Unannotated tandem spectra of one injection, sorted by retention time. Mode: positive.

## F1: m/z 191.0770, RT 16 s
pk 106.9504 15
pk 122.9249 26
pk 124.9214 7
pk 144.0667 12
pk 191.0795 100

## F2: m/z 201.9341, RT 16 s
pk 114.0656 38
pk 135.9739 18
pk 201.9359 100

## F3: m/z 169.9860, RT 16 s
pk 112.0222 5
pk 128.0193 7
pk 147.1169 4
pk 152.0319 33
pk 169.9844 100

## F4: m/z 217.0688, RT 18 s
pk 129.1074 1
pk 142.0491 1
pk 146.0825 2
pk 148.0588 5
pk 171.0247 2
pk 174.0715 1
pk 175.0000 1
pk 180.0634 2
pk 180.8008 2
pk 195.1112 1
pk 198.0743 2
pk 200.1346 1
pk 201.1300 1
pk 217.0682 100

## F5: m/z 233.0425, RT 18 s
pk 86.0970 30
pk 95.9955 18
pk 118.0867 22
pk 120.0665 19
pk 168.1044 20
pk 170.0837 25
pk 172.0992 24
pk 173.0278 18
pk 187.1212 21
pk 214.1472 21
pk 216.0865 27
pk 216.1240 30
pk 231.0842 21
pk 233.0403 100

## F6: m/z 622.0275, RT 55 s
pk 119.0367 6
pk 133.0634 5
pk 137.0445 5
pk 182.9714 6
pk 183.9538 7
pk 285.9549 6
pk 287.9426 7
pk 329.9556 5
pk 353.0868 4
pk 393.9748 7
pk 406.0509 5
pk 477.9819 12
pk 540.0125 12
pk 622.0277 100

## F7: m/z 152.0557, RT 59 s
pk 89.0606 7
pk 109.0521 6
pk 110.0339 8
pk 123.9865 9
pk 135.0300 4
pk 152.0589 100

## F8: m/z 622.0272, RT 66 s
pk 137.0459 14
pk 152.0585 7
pk 245.9368 7
pk 263.9577 7
pk 265.9464 7
pk 292.9236 8
pk 331.9496 7
pk 333.9490 7
pk 455.9923 14
pk 475.9934 11
pk 539.9999 9
pk 541.0408 7
pk 580.1152 6
pk 622.0268 100

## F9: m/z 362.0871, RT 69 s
pk 86.0978 33
pk 136.0614 66
pk 137.0657 23
pk 152.0555 100
pk 183.0810 19
pk 216.1059 19
pk 233.1128 25
pk 250.0948 20
pk 261.0721 17
pk 296.0808 17
pk 329.1828 26
pk 343.1540 23
pk 346.0738 24
pk 360.1628 25

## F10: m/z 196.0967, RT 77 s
pk 84.0692 9
pk 86.0964 8
pk 130.0894 11
pk 139.0850 7
pk 150.0504 12
pk 151.0968 6
pk 168.0986 39
pk 170.0634 8
pk 172.1216 7
pk 173.0636 7
pk 176.0427 6
pk 178.0475 14
pk 180.0826 7
pk 196.1002 100

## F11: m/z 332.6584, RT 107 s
pk 86.0975 52
pk 116.0678 50
pk 128.0739 39
pk 144.0834 35
pk 156.0755 44
pk 157.1339 34
pk 173.1270 53
pk 188.0676 55
pk 215.1339 41
pk 235.1170 45
pk 237.1224 86
pk 289.2044 41
pk 331.1279 100
pk 332.6585 48

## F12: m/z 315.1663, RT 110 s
pk 114.0667 100
pk 164.1062 11
pk 166.0595 13
pk 208.0965 32
pk 210.1114 19
pk 236.0897 36
pk 250.1066 10
pk 253.1179 28
pk 260.0888 16
pk 277.1236 11
pk 278.1010 29
pk 298.1680 9
pk 313.1365 33
pk 315.1648 77

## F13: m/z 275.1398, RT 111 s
pk 84.0458 17
pk 87.1021 18
pk 120.1208 20
pk 129.1044 22
pk 146.1158 23
pk 164.0804 16
pk 170.0607 18
pk 184.1921 17
pk 210.1120 18
pk 232.0967 31
pk 238.1486 22
pk 255.0953 20
pk 257.1513 26
pk 275.1395 100

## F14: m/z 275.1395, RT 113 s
pk 130.0534 8
pk 146.1173 10
pk 169.1400 11
pk 193.1315 8
pk 197.1280 11
pk 211.1395 14
pk 240.9058 8
pk 247.0966 11
pk 256.1763 10
pk 257.1264 13
pk 257.1485 15
pk 267.1279 9
pk 273.1796 48
pk 275.1379 100

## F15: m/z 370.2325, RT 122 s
pk 84.0474 10
pk 84.0798 11
pk 86.0970 20
pk 106.0479 10
pk 201.1027 9
pk 250.1172 9
pk 301.1469 9
pk 324.2251 9
pk 352.1700 13
pk 366.2124 11
pk 368.1409 13
pk 368.1773 20
pk 368.2159 12
pk 370.2346 100

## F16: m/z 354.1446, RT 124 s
pk 84.0808 39
pk 86.0966 51
pk 114.0558 34
pk 130.0683 33
pk 150.0615 44
pk 152.0712 36
pk 164.0713 65
pk 265.1023 35
pk 281.1319 46
pk 311.1609 35
pk 316.1315 51
pk 352.1757 53
pk 352.2180 44
pk 354.1468 100

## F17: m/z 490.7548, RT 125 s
pk 86.0961 93
pk 116.0719 70
pk 120.0814 47
pk 129.1031 71
pk 173.1339 57
pk 181.0506 61
pk 185.1626 51
pk 213.1604 100
pk 217.0902 47
pk 279.1339 82
pk 299.1199 80
pk 488.2089 45
pk 488.2573 54
pk 489.1462 50

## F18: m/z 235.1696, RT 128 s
pk 81.0714 18
pk 107.0875 23
pk 133.0645 12
pk 133.0984 13
pk 135.0861 9
pk 135.1173 12
pk 136.1159 11
pk 153.0537 10
pk 175.1099 12
pk 175.1436 15
pk 196.1475 13
pk 205.1592 9
pk 217.1579 11
pk 235.1710 100

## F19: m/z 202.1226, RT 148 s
pk 81.0324 3
pk 94.0683 3
pk 132.0558 3
pk 155.1069 3
pk 165.0816 3
pk 173.0761 3
pk 173.1176 6
pk 174.0877 20
pk 175.0304 4
pk 176.1487 4
pk 187.1233 3
pk 190.0884 6
pk 192.0809 4
pk 202.1225 100

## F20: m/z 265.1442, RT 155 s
pk 86.0974 16
pk 121.1003 17
pk 135.0811 15
pk 145.1012 15
pk 149.0984 18
pk 161.0980 12
pk 175.0756 20
pk 187.1129 13
pk 193.1060 17
pk 229.1144 21
pk 229.1461 12
pk 232.7900 12
pk 247.1340 27
pk 265.1419 100

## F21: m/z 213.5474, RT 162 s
pk 157.0430 9
pk 158.0326 11
pk 162.0106 9
pk 162.0710 8
pk 163.0416 7
pk 177.0555 9
pk 179.0366 24
pk 185.0202 7
pk 193.0353 11
pk 195.1151 9
pk 201.1114 10
pk 202.0380 100
pk 203.1390 7
pk 211.0447 37

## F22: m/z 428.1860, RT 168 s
pk 86.0960 10
pk 114.0644 13
pk 120.0835 15
pk 160.1170 11
pk 180.1021 88
pk 181.1062 37
pk 214.1033 9
pk 303.1372 14
pk 303.1693 100
pk 304.1751 31
pk 305.1781 16
pk 369.1825 9
pk 426.1768 15
pk 428.1904 14

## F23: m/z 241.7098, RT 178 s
pk 119.0844 72
pk 133.1005 100
pk 156.0765 86
pk 157.0682 52
pk 159.0913 43
pk 161.0967 42
pk 172.0849 72
pk 179.1517 58
pk 187.1443 39
pk 190.0569 38
pk 203.0693 42
pk 215.1436 39
pk 223.1362 62
pk 233.1878 61

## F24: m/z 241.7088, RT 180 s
pk 135.1075 46
pk 146.1672 75
pk 149.1299 48
pk 153.1308 58
pk 156.0723 53
pk 159.1158 52
pk 161.1301 57
pk 167.0701 69
pk 172.0626 49
pk 177.1017 58
pk 205.1256 48
pk 233.1917 100
pk 234.1911 61
pk 240.1239 76

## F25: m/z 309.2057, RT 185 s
pk 91.0538 89
pk 101.0606 59
pk 125.0994 58
pk 131.0845 58
pk 139.1074 46
pk 154.1160 51
pk 159.1196 82
pk 165.1300 49
pk 280.7202 73
pk 281.2169 88
pk 291.1977 100
pk 293.0865 59
pk 293.2686 48
pk 300.1935 54

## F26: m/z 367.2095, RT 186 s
pk 116.0711 19
pk 237.1282 16
pk 239.1812 13
pk 240.1236 30
pk 251.1451 15
pk 253.1901 17
pk 297.1848 14
pk 331.1967 16
pk 333.1301 16
pk 347.1862 15
pk 348.2266 13
pk 349.2023 16
pk 365.2012 32
pk 367.2137 100

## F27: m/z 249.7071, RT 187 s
pk 95.0879 71
pk 129.1364 88
pk 147.1167 100
pk 153.0350 67
pk 162.0551 75
pk 180.1432 73
pk 183.1540 65
pk 188.1575 67
pk 197.1271 67
pk 200.1518 94
pk 202.1650 77
pk 230.1313 79
pk 239.1767 100
pk 241.2044 75

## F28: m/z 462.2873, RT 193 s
pk 104.0535 16
pk 114.0645 8
pk 120.0843 7
pk 129.1024 9
pk 133.0304 12
pk 133.1012 8
pk 150.0583 100
pk 156.0733 10
pk 201.1241 9
pk 287.1960 9
pk 295.2336 12
pk 448.3412 11
pk 460.2216 11
pk 460.2653 12

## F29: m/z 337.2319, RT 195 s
pk 129.1362 10
pk 196.1730 7
pk 199.1457 8
pk 233.1937 9
pk 270.2382 100
pk 270.7394 34
pk 271.2436 10
pk 279.2442 11
pk 280.2495 6
pk 288.2483 41
pk 288.7484 15
pk 319.2430 6
pk 335.1565 7
pk 335.2390 14

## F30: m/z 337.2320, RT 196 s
pk 131.0876 34
pk 137.1363 22
pk 185.1316 28
pk 199.1492 24
pk 233.1882 24
pk 251.1425 26
pk 270.2372 100
pk 270.7421 60
pk 279.2384 32
pk 288.2404 44
pk 317.2457 22
pk 326.6967 23
pk 335.1496 27
pk 335.2269 39

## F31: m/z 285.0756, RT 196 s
pk 123.1140 7
pk 134.0043 6
pk 150.9861 7
pk 151.0591 6
pk 166.0674 5
pk 197.0582 11
pk 228.1503 6
pk 241.0122 6
pk 243.0576 7
pk 267.0881 6
pk 269.1883 6
pk 270.2744 6
pk 283.1199 6
pk 285.0778 100

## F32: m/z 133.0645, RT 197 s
pk 86.0961 11
pk 91.0536 14
pk 97.0256 12
pk 105.0703 100
pk 133.0639 48

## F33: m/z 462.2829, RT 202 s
pk 104.0532 3
pk 150.0597 8
pk 180.1039 2
pk 337.2550 2
pk 394.3159 4
pk 412.3205 8
pk 429.3434 5
pk 430.3336 8
pk 447.3084 2
pk 447.3662 4
pk 448.2618 2
pk 448.3417 100
pk 449.3477 12
pk 460.2475 2

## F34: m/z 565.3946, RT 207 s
pk 86.0973 4
pk 120.0821 4
pk 129.1048 3
pk 156.0785 2
pk 158.0934 6
pk 175.1190 8
pk 213.1240 2
pk 448.3435 7
pk 449.3438 3
pk 470.3276 3
pk 562.2958 3
pk 563.2386 4
pk 563.3298 3
pk 565.3945 100

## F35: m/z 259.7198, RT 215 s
pk 126.0912 18
pk 145.0944 18
pk 147.1157 27
pk 157.1042 20
pk 159.1180 36
pk 218.1629 19
pk 233.1924 31
pk 236.7514 18
pk 240.1889 22
pk 241.1764 24
pk 242.2120 100
pk 243.2178 25
pk 254.1974 20
pk 258.1768 21

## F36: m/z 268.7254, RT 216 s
pk 130.1262 25
pk 146.1652 24
pk 147.1131 40
pk 161.1319 28
pk 188.1779 26
pk 194.1645 24
pk 211.0761 27
pk 220.1890 30
pk 242.1715 25
pk 242.2050 100
pk 251.2111 39
pk 252.1466 30
pk 257.1024 32
pk 267.1323 47

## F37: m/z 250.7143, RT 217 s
pk 109.1001 35
pk 125.0386 23
pk 152.1275 27
pk 195.1774 24
pk 196.0973 26
pk 211.0417 24
pk 211.0676 35
pk 229.1690 26
pk 233.1968 59
pk 236.1278 37
pk 240.1718 37
pk 241.8286 28
pk 242.2160 100
pk 250.7148 55

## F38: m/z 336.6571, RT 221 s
pk 83.0871 7
pk 119.0848 10
pk 125.0837 18
pk 209.7518 9
pk 254.0598 16
pk 289.2285 9
pk 299.1523 11
pk 303.1674 7
pk 315.1377 10
pk 324.1433 9
pk 325.1518 100
pk 325.6524 21
pk 329.6709 9
pk 334.2259 9

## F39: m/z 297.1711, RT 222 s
pk 83.0884 26
pk 124.0755 20
pk 125.0826 22
pk 126.0916 65
pk 211.1239 43
pk 224.1337 12
pk 225.1314 18
pk 269.1284 24
pk 272.1437 16
pk 277.2149 11
pk 280.1991 12
pk 283.1431 11
pk 285.1602 39
pk 297.1690 100

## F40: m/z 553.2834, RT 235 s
pk 86.0980 15
pk 133.1000 17
pk 159.1170 23
pk 173.1339 22
pk 187.1528 17
pk 201.1624 16
pk 213.1632 18
pk 455.3073 18
pk 456.3219 16
pk 517.3298 15
pk 531.1996 15
pk 550.3062 16
pk 551.3214 17
pk 553.2825 100

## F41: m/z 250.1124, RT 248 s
pk 95.0844 18
pk 120.0882 14
pk 129.0674 14
pk 131.0844 19
pk 133.1157 21
pk 134.0503 28
pk 145.1000 16
pk 178.0665 13
pk 180.1430 14
pk 182.0519 74
pk 211.1432 19
pk 213.1104 18
pk 242.1838 50
pk 250.1121 100

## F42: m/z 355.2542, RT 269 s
pk 121.1002 7
pk 135.1151 12
pk 145.0992 6
pk 149.1340 7
pk 157.1032 7
pk 159.1198 16
pk 199.1492 9
pk 221.1515 6
pk 247.1633 8
pk 289.2180 9
pk 336.2521 9
pk 337.2549 6
pk 353.2460 22
pk 355.2594 100

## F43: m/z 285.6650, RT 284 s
pk 171.1180 14
pk 200.1147 18
pk 206.1147 29
pk 215.1198 52
pk 224.1249 100
pk 225.1274 15
pk 233.1297 52
pk 242.1343 42
pk 251.1408 51
pk 260.1459 64
pk 263.1519 31
pk 272.1544 42
pk 274.1586 87
pk 283.1599 69

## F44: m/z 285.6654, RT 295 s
pk 196.0975 8
pk 201.1638 7
pk 206.1167 15
pk 215.1217 26
pk 224.1249 100
pk 233.1305 67
pk 242.1387 16
pk 251.1388 10
pk 254.1483 8
pk 260.1459 14
pk 263.1567 30
pk 269.1074 9
pk 272.1534 17
pk 274.1551 18

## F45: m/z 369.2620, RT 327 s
pk 146.0994 5
pk 147.1179 6
pk 161.1314 6
pk 173.1313 7
pk 289.8467 4
pk 331.1888 4
pk 349.3215 11
pk 351.2106 6
pk 351.2618 5
pk 355.2478 4
pk 362.7693 6
pk 367.2837 4
pk 367.3282 12
pk 369.2628 100

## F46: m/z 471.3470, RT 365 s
pk 119.0856 51
pk 159.1155 35
pk 163.1481 29
pk 175.1472 78
pk 177.1631 31
pk 187.1477 46
pk 189.1667 34
pk 205.1600 47
pk 435.3243 38
pk 453.3013 45
pk 453.3354 100
pk 455.3199 28
pk 469.3321 62
pk 471.3403 75

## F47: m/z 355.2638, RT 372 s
pk 81.0695 14
pk 86.0985 12
pk 121.0318 9
pk 142.0763 10
pk 145.1018 19
pk 147.1204 14
pk 159.1169 14
pk 245.1483 13
pk 252.1510 11
pk 289.2187 14
pk 312.1388 14
pk 321.1878 11
pk 338.1507 13
pk 355.2593 100

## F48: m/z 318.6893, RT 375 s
pk 116.0038 21
pk 131.0848 21
pk 139.1099 27
pk 217.1427 25
pk 235.1516 42
pk 248.1405 38
pk 254.0314 25
pk 257.1518 54
pk 261.1071 30
pk 264.0149 33
pk 275.1568 30
pk 279.1320 24
pk 282.0297 100
pk 287.1779 27

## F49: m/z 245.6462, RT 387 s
pk 158.0699 43
pk 159.1149 62
pk 161.0715 39
pk 167.1074 51
pk 184.0979 82
pk 187.1456 61
pk 189.1272 41
pk 203.1074 53
pk 217.0808 46
pk 224.1169 43
pk 225.1308 90
pk 234.1391 100
pk 235.1369 44
pk 236.1334 53

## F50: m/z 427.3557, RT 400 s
pk 95.0843 66
pk 107.0857 54
pk 177.1629 61
pk 201.1621 69
pk 215.1749 63
pk 219.1748 50
pk 233.1457 53
pk 389.2963 74
pk 407.3073 77
pk 409.3502 100
pk 410.3413 50
pk 411.2157 64
pk 425.2804 81
pk 425.3373 96

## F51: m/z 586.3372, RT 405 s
pk 142.0318 7
pk 207.0077 7
pk 243.0291 13
pk 252.2689 40
pk 253.2702 10
pk 286.0684 55
pk 494.2851 26
pk 495.2946 6
pk 515.3016 13
pk 533.3198 9
pk 561.3067 14
pk 562.3159 18
pk 584.3950 7
pk 586.3336 100

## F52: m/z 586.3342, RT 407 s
pk 85.0278 8
pk 243.0242 14
pk 252.2668 46
pk 253.2724 8
pk 286.0681 80
pk 494.2780 11
pk 495.2837 10
pk 497.2863 14
pk 516.3057 9
pk 533.3121 10
pk 561.3090 29
pk 562.3032 13
pk 583.2577 9
pk 586.3373 100

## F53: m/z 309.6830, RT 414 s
pk 191.0824 9
pk 217.1420 9
pk 248.1419 22
pk 257.1459 16
pk 287.1716 21
pk 289.1698 14
pk 296.1736 18
pk 296.6753 8
pk 298.1744 100
pk 298.6764 45
pk 299.1721 8
pk 307.1804 21
pk 307.6805 8
pk 308.1762 8

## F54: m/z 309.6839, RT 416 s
pk 234.1451 17
pk 239.1399 20
pk 248.1399 23
pk 257.1487 23
pk 287.1680 35
pk 289.1873 11
pk 296.1676 24
pk 296.6794 9
pk 298.1749 100
pk 298.6760 35
pk 299.1787 21
pk 307.1797 20
pk 308.1834 10
pk 309.6834 12

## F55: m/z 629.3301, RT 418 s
pk 98.9843 10
pk 109.0302 9
pk 127.0397 13
pk 155.0123 9
pk 171.0052 7
pk 173.0217 15
pk 207.0049 36
pk 243.0277 24
pk 281.0393 17
pk 317.0644 100
pk 318.0651 18
pk 537.2814 20
pk 538.2831 7
pk 626.3511 13

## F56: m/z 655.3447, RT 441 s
pk 109.0277 9
pk 119.0864 7
pk 127.0391 10
pk 173.0217 18
pk 183.0065 7
pk 207.0064 17
pk 243.0240 15
pk 281.0426 14
pk 299.0477 7
pk 301.2526 7
pk 317.0632 100
pk 318.0703 11
pk 361.2181 7
pk 653.4191 12

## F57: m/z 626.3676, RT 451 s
pk 207.0015 9
pk 225.0134 4
pk 243.0248 12
pk 268.0588 4
pk 286.0681 57
pk 287.0747 8
pk 292.3000 38
pk 293.3049 7
pk 310.3123 4
pk 330.2626 4
pk 390.2792 6
pk 534.3144 18
pk 535.3188 5
pk 626.3663 100

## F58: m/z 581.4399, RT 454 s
pk 126.0493 3
pk 137.1011 3
pk 165.0878 5
pk 173.1321 3
pk 205.1616 3
pk 293.2078 3
pk 311.2211 11
pk 344.2788 3
pk 562.3153 3
pk 563.4041 3
pk 578.3659 6
pk 579.3931 3
pk 579.4376 3
pk 581.4396 100

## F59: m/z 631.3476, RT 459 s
pk 98.9848 8
pk 109.0287 7
pk 127.0370 7
pk 155.0109 10
pk 171.0043 7
pk 173.0206 19
pk 183.0052 7
pk 207.0034 26
pk 225.0143 9
pk 243.0280 13
pk 281.0377 9
pk 317.0627 100
pk 318.0706 7
pk 539.3025 12

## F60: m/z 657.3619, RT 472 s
pk 98.9847 10
pk 109.0293 6
pk 127.0406 8
pk 155.0111 11
pk 171.0058 8
pk 173.0209 17
pk 207.0053 31
pk 243.0263 9
pk 281.0427 15
pk 317.0636 100
pk 318.0678 9
pk 383.2042 10
pk 565.3154 14
pk 566.3170 5

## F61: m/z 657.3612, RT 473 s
pk 98.9847 8
pk 109.0295 8
pk 127.0399 4
pk 155.0117 7
pk 173.0213 13
pk 207.0039 19
pk 225.0144 6
pk 243.0260 10
pk 281.0421 13
pk 317.0641 100
pk 318.0676 7
pk 383.2048 9
pk 565.3120 18
pk 566.3151 5

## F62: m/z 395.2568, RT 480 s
pk 81.0692 5
pk 83.0820 3
pk 97.1036 8
pk 111.1136 4
pk 113.0000 31
pk 119.0853 4
pk 125.1321 4
pk 155.0114 4
pk 169.0259 100
pk 170.0341 4
pk 207.2134 9
pk 265.2601 3
pk 393.3327 3
pk 395.2562 31

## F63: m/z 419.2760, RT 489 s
pk 121.1032 1
pk 134.9841 1
pk 172.9523 1
pk 284.1314 1
pk 333.1707 2
pk 339.2157 2
pk 357.2387 1
pk 385.3448 2
pk 386.3519 1
pk 417.1475 1
pk 417.2389 12
pk 417.2886 3
pk 417.3333 7
pk 419.2771 100

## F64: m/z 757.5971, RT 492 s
pk 177.1641 15
pk 203.1810 4
pk 245.1532 6
pk 247.2411 5
pk 263.1630 4
pk 265.2531 14
pk 283.2632 100
pk 284.2671 16
pk 324.2903 5
pk 421.3072 4
pk 439.3210 36
pk 440.3228 10
pk 455.2559 5
pk 457.3308 9

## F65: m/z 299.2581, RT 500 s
pk 93.0703 70
pk 95.0856 61
pk 99.0793 77
pk 109.1003 80
pk 133.1044 83
pk 175.1518 65
pk 188.1422 49
pk 240.1306 66
pk 257.2285 45
pk 267.1406 55
pk 281.2463 88
pk 287.6893 57
pk 288.1295 52
pk 296.7024 100

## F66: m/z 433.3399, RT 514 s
pk 112.9999 17
pk 121.1026 5
pk 123.0439 3
pk 135.1155 4
pk 137.0580 4
pk 151.1475 4
pk 169.0263 37
pk 187.0113 3
pk 187.0351 13
pk 247.2420 10
pk 399.3267 6
pk 417.3370 16
pk 418.3406 7
pk 433.3408 100

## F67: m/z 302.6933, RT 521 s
pk 149.1354 9
pk 161.0490 19
pk 250.1541 16
pk 259.1642 21
pk 280.1804 15
pk 280.6948 12
pk 288.6867 9
pk 289.6798 9
pk 291.1855 100
pk 291.6865 49
pk 292.1898 12
pk 300.1904 20
pk 300.6901 8
pk 302.6920 10

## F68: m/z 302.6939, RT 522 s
pk 97.9928 7
pk 133.1020 6
pk 179.0593 7
pk 250.1606 10
pk 259.1619 5
pk 280.1770 8
pk 288.6806 5
pk 291.1875 100
pk 291.6888 31
pk 292.1921 11
pk 300.1657 6
pk 300.1908 9
pk 300.6973 7
pk 302.6894 10

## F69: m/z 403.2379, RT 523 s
pk 173.0852 6
pk 174.0933 7
pk 188.1069 15
pk 189.1103 3
pk 198.0899 4
pk 202.1225 10
pk 216.1416 4
pk 228.1400 13
pk 345.1581 3
pk 347.1751 4
pk 373.1912 18
pk 387.2047 4
pk 388.2181 3
pk 403.2386 100

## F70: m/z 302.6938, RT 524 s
pk 133.1010 15
pk 149.1368 13
pk 161.0476 7
pk 175.1480 11
pk 179.0587 7
pk 250.1598 12
pk 265.8111 7
pk 279.8439 9
pk 280.1888 11
pk 288.6861 15
pk 291.1862 100
pk 291.6871 60
pk 292.1946 17
pk 300.1886 19

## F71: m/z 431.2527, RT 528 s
pk 113.0000 8
pk 123.1149 5
pk 134.9860 3
pk 151.0764 7
pk 160.0827 3
pk 169.0283 14
pk 177.0954 3
pk 189.1637 3
pk 191.0068 8
pk 241.1086 3
pk 247.2458 5
pk 413.3764 5
pk 414.3775 4
pk 431.2526 100

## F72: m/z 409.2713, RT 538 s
pk 83.0862 4
pk 97.1015 3
pk 112.9998 34
pk 123.0441 29
pk 124.0461 3
pk 169.0261 100
pk 170.0280 5
pk 221.2234 5
pk 297.2751 9
pk 361.3121 4
pk 389.3050 30
pk 390.3090 15
pk 407.3145 21
pk 409.2712 22

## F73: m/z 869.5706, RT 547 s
pk 112.9990 16
pk 169.0261 100
pk 170.0277 7
pk 185.0218 5
pk 187.0354 33
pk 249.2541 4
pk 305.2830 4
pk 409.2722 3
pk 411.3697 4
pk 435.2866 92
pk 436.2920 26
pk 437.2979 13
pk 457.2679 6
pk 869.5585 4

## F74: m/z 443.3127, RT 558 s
pk 119.0880 7
pk 133.1006 10
pk 134.1159 7
pk 189.1657 15
pk 203.1792 12
pk 213.1602 7
pk 216.1806 8
pk 298.2599 10
pk 313.2544 6
pk 377.2076 7
pk 423.3698 7
pk 441.2803 9
pk 441.3657 15
pk 443.3148 100

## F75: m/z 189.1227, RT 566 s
pk 97.0988 13
pk 108.0920 13
pk 112.9880 9
pk 120.0791 8
pk 132.9924 14
pk 144.0664 10
pk 151.0290 13
pk 155.1121 12
pk 170.1145 48
pk 172.0951 13
pk 173.1216 14
pk 189.1219 100

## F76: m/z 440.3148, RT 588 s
pk 109.1035 15
pk 133.1066 15
pk 135.1190 18
pk 161.1262 14
pk 163.1510 22
pk 165.0925 36
pk 187.0951 18
pk 303.2296 18
pk 310.2276 15
pk 423.3332 27
pk 424.3307 14
pk 438.3008 18
pk 438.5008 30
pk 440.3178 100

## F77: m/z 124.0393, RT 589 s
pk 116.9715 5
pk 124.0389 100

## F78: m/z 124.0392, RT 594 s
pk 115.9372 5
pk 124.0382 100

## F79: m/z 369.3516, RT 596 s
pk 81.0711 17
pk 95.0832 13
pk 121.1019 18
pk 123.1155 20
pk 133.1025 15
pk 135.1123 16
pk 137.1273 18
pk 161.1364 19
pk 189.1631 28
pk 193.0229 14
pk 204.1801 18
pk 348.2673 17
pk 367.3153 19
pk 369.3562 100

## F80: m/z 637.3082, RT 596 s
pk 147.1158 5
pk 239.0486 3
pk 337.0245 23
pk 338.0266 3
pk 393.0861 19
pk 394.0866 2
pk 525.1810 11
pk 526.1818 3
pk 581.2454 37
pk 582.2432 21
pk 583.2558 4
pk 633.4903 2
pk 635.4789 5
pk 637.3057 100

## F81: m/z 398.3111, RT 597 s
pk 121.0641 3
pk 137.0600 94
pk 138.0623 3
pk 139.1480 2
pk 163.0749 8
pk 177.0897 19
pk 191.1087 10
pk 207.1354 3
pk 261.1867 2
pk 275.2021 5
pk 283.2457 2
pk 319.2638 3
pk 396.3117 3
pk 398.3086 100

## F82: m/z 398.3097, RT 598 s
pk 88.0760 3
pk 97.1009 2
pk 111.1184 3
pk 125.1318 3
pk 137.0599 98
pk 145.1046 3
pk 163.0764 7
pk 177.0912 27
pk 191.1070 11
pk 263.2739 3
pk 283.2420 7
pk 319.2625 4
pk 351.1853 2
pk 398.3085 100

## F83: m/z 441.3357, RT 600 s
pk 109.1017 4
pk 149.1338 3
pk 165.0938 21
pk 173.1406 3
pk 177.0901 4
pk 180.0730 3
pk 201.1640 3
pk 205.1229 4
pk 213.1278 3
pk 247.1737 4
pk 427.3567 11
pk 438.5076 3
pk 439.3098 6
pk 441.3310 100

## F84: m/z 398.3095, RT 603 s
pk 137.0605 17
pk 142.0852 4
pk 151.0775 3
pk 175.0085 3
pk 176.9887 4
pk 177.0885 8
pk 189.0051 4
pk 283.2463 5
pk 333.1751 5
pk 351.1899 8
pk 369.1911 10
pk 373.2039 3
pk 374.1951 7
pk 398.3097 100

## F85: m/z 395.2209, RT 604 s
pk 142.9993 23
pk 174.9909 42
pk 190.9964 17
pk 191.0201 24
pk 199.0290 20
pk 209.0821 36
pk 331.1766 36
pk 349.1880 48
pk 351.1798 23
pk 352.1943 19
pk 354.1864 20
pk 367.1972 100
pk 372.2069 52
pk 374.1961 20

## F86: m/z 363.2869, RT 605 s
pk 157.0119 1
pk 166.0341 1
pk 180.1306 2
pk 211.1396 1
pk 217.0294 1
pk 237.0488 1
pk 239.1053 1
pk 256.9780 1
pk 302.2895 1
pk 310.2284 1
pk 322.0173 2
pk 338.3130 2
pk 361.2777 4
pk 363.2878 100

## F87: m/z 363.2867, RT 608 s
pk 93.0573 1
pk 149.0667 1
pk 160.1091 1
pk 165.1189 1
pk 174.1092 1
pk 199.1378 1
pk 206.1531 1
pk 287.2097 1
pk 358.2772 1
pk 360.7831 1
pk 361.1199 1
pk 361.2098 1
pk 361.2891 5
pk 363.2867 100

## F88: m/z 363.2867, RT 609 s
pk 135.1169 1
pk 191.0709 1
pk 192.1586 2
pk 194.1151 1
pk 199.1424 1
pk 200.1407 1
pk 201.1352 2
pk 328.1445 1
pk 337.9215 1
pk 338.2027 1
pk 360.7806 4
pk 361.2864 4
pk 361.7809 2
pk 363.2866 100

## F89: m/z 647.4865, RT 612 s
pk 333.2407 8
pk 334.2498 2
pk 337.2353 73
pk 338.2373 20
pk 340.2221 2
pk 357.2293 3
pk 363.2812 10
pk 364.2963 3
pk 603.4752 3
pk 604.4741 2
pk 644.4010 3
pk 645.3865 2
pk 645.4691 7
pk 647.4828 100

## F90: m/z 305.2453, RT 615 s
pk 81.0699 5
pk 95.0860 4
pk 113.0622 5
pk 133.1007 3
pk 154.0956 3
pk 164.0722 3
pk 167.1086 4
pk 180.0838 6
pk 188.1532 5
pk 195.1526 5
pk 215.1882 7
pk 244.1785 3
pk 303.1598 5
pk 305.2425 100

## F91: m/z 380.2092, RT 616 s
pk 153.9918 13
pk 155.0002 13
pk 189.0037 38
pk 191.0267 16
pk 199.0033 18
pk 203.0203 16
pk 204.0240 13
pk 213.0341 13
pk 253.0784 13
pk 337.1611 17
pk 339.1831 51
pk 357.1945 100
pk 358.1953 17
pk 359.1883 11

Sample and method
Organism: Mus musculus
Acquired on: maXis
Study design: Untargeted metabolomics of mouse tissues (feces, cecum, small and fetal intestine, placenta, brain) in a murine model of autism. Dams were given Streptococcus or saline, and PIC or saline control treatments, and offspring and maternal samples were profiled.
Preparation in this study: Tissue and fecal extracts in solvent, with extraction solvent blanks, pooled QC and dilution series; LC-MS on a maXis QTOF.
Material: cecum
Treatment: control with PIC
Title: CalTech murine model autism study
